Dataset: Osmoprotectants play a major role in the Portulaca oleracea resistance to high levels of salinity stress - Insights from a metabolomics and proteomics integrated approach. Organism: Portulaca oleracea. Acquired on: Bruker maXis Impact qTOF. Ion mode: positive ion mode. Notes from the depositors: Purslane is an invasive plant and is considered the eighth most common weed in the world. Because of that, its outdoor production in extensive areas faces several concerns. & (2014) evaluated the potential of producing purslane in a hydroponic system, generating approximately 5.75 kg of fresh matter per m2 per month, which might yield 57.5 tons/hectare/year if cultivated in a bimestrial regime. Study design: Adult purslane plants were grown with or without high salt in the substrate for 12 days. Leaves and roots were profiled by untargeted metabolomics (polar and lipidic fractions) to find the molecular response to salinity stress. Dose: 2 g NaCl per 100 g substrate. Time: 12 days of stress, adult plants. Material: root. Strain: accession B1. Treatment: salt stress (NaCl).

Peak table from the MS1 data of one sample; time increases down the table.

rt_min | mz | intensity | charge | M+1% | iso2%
0.10 | 200.1 | 2.1e3 | - | - | -
0.10 | 880.8 | 1.4e3 | - | - | -
0.11 | 217.1 | 2.7e3 | - | - | -
0.11 | 861.8 | 1.7e3 | - | - | -
0.11 | 669.4 | 1.6e3 | - | - | -
0.12 | 738.8 | 2.7e3 | - | - | -
0.12 | 288.9 | 2.4e3 | - | - | -
0.12 | 197.0 | 2.3e3 | - | - | -
0.13 | 175.0 | 2.0e3 | - | - | -
0.16 | 103.1 | 2.2e3 | - | - | -
0.16 | 160.0 | 1.4e3 | - | - | -
0.17 | 218.0 | 2.4e3 | - | - | -
0.21 | 220.0 | 1.3e3 | - | - | -
0.22 | 177.0 | 1.5e3 | - | - | -
0.27 | 160.0 | 1.4e3 | - | - | -
0.31 | 149.0 | 2.0e3 | - | - | -
0.36 | 177.0 | 1.7e3 | - | - | -
0.37 | 238.0 | 1.0e3 | - | - | -
0.38 | 218.0 | 1.8e3 | - | - | -
0.40 | 186.0 | 1.5e3 | - | - | -
0.42 | 160.0 | 1.3e3 | - | - | -
0.46 | 119.1 | 1.9e3 | - | - | -
0.46 | 220.0 | 1.4e3 | - | - | -
0.62 | 220.0 | 1.2e3 | - | - | -
0.62 | 177.0 | 1.2e3 | - | - | -
0.67 | 119.1 | 1.4e3 | - | - | -
0.68 | 149.0 | 1.6e3 | - | - | -
0.70 | 205.0 | 1.5e3 | - | - | -
0.70 | 236.0 | 1.1e3 | - | - | -
0.71 | 218.0 | 2.0e3 | - | - | -
0.73 | 175.1 | 2.6e3 | - | - | -
0.74 | 111.1 | 2.2e3 | - | - | -
0.74 | 527.9 | 2.2e3 | - | - | -
0.74 | 583.4 | 2.1e3 | - | - | -
0.75 | 582.9 | 2.3e3 | - | - | -
0.75 | 468.9 | 2.2e3 | - | - | -
0.75 | 247.0 | 2.1e3 | - | - | -
0.75 | 584.4 | 1.6e3 | - | - | -
0.75 | 429.9 | 2.6e3 | - | - | -
0.75 | 82.0 | 2.6e3 | - | - | -
0.75 | 382.9 | 2.6e3 | - | - | -
0.75 | 644.9 | 2.1e3 | - | - | -
0.75 | 231.9 | 2.0e3 | - | - | -
0.75 | 384.9 | 1.9e3 | - | - | -
0.75 | 317.0 | 1.6e3 | - | - | -
0.75 | 544.9 | 1.5e3 | - | - | -
0.75 | 447.9 | 1.4e3 | - | - | -
0.75 | 316.0 | 1.4e3 | - | - | -
0.75 | 707.9 | 1.3e3 | - | - | -
0.75 | 102.0 | 1.3e3 | - | - | -
0.75 | 375.0 | 1.3e3 | - | - | -
0.76 | 292.0 | 2.8e3 | - | - | -
0.76 | 159.1 | 2.8e3 | - | - | -
0.76 | 446.9 | 2.8e3 | - | - | -
0.76 | 583.9 | 2.7e3 | 1 | 61 | -
0.76 | 272.0 | 2.6e3 | - | - | -
0.76 | 83.5 | 2.6e3 | - | - | -
0.76 | 102.6 | 2.5e3 | - | - | -
0.76 | 307.0 | 2.5e3 | - | - | -
0.76 | 173.1 | 2.5e3 | - | - | -
0.76 | 119.0 | 2.3e3 | - | - | -
0.76 | 448.9 | 2.2e3 | - | - | -
0.76 | 445.0 | 2.2e3 | - | - | -
0.76 | 300.0 | 2.1e3 | - | - | -
0.76 | 269.9 | 2.1e3 | - | - | -
0.76 | 515.9 | 2.0e3 | - | - | -
0.76 | 193.1 | 1.9e3 | - | - | -
0.76 | 304.1 | 1.7e3 | - | - | -
0.76 | 335.0 | 1.7e3 | - | - | -
0.76 | 413.9 | 1.5e3 | - | - | -
0.76 | 470.9 | 1.4e3 | - | - | -
0.76 | 169.1 | 2.8e3 | - | - | -
0.76 | 411.9 | 2.8e3 | - | - | -
0.76 | 133.0 | 2.7e3 | - | - | -
0.76 | 118.1 | 2.5e3 | - | - | -
0.76 | 334.0 | 1.9e3 | - | - | -
0.76 | 119.6 | 1.9e3 | - | - | -
0.76 | 413.9 | 1.8e3 | - | - | -
0.76 | 754.9 | 1.6e3 | - | - | -
0.77 | 176.0 | 2.7e3 | - | - | -
0.77 | 302.1 | 2.5e3 | - | - | -
0.77 | 151.0 | 2.5e3 | - | - | -
0.78 | 140.1 | 1.5e3 | - | - | -
0.80 | 177.0 | 1.4e3 | - | - | -
0.82 | 424.9 | 2.7e3 | - | - | -
0.82 | 456.8 | 1.6e3 | - | - | -
0.83 | 566.9 | 2.3e3 | - | - | -
0.83 | 854.8 | 2.3e3 | - | - | -
0.83 | 294.9 | 1.7e3 | - | - | -
0.84 | 938.8 | 2.5e3 | - | - | -
0.84 | 634.9 | 2.3e3 | - | - | -
0.84 | 498.9 | 2.2e3 | - | - | -
0.84 | 616.8 | 2.1e3 | - | - | -
0.84 | 860.8 | 1.8e3 | - | - | -
0.84 | 868.7 | 1.7e3 | - | - | -
0.84 | 328.9 | 1.5e3 | - | - | -
0.84 | 1004.7 | 1.4e3 | - | - | -
0.84 | 448.9 | 1.4e3 | - | - | -
0.85 | 684.8 | 2.3e3 | - | - | -
0.85 | 768.8 | 2.2e3 | - | - | -
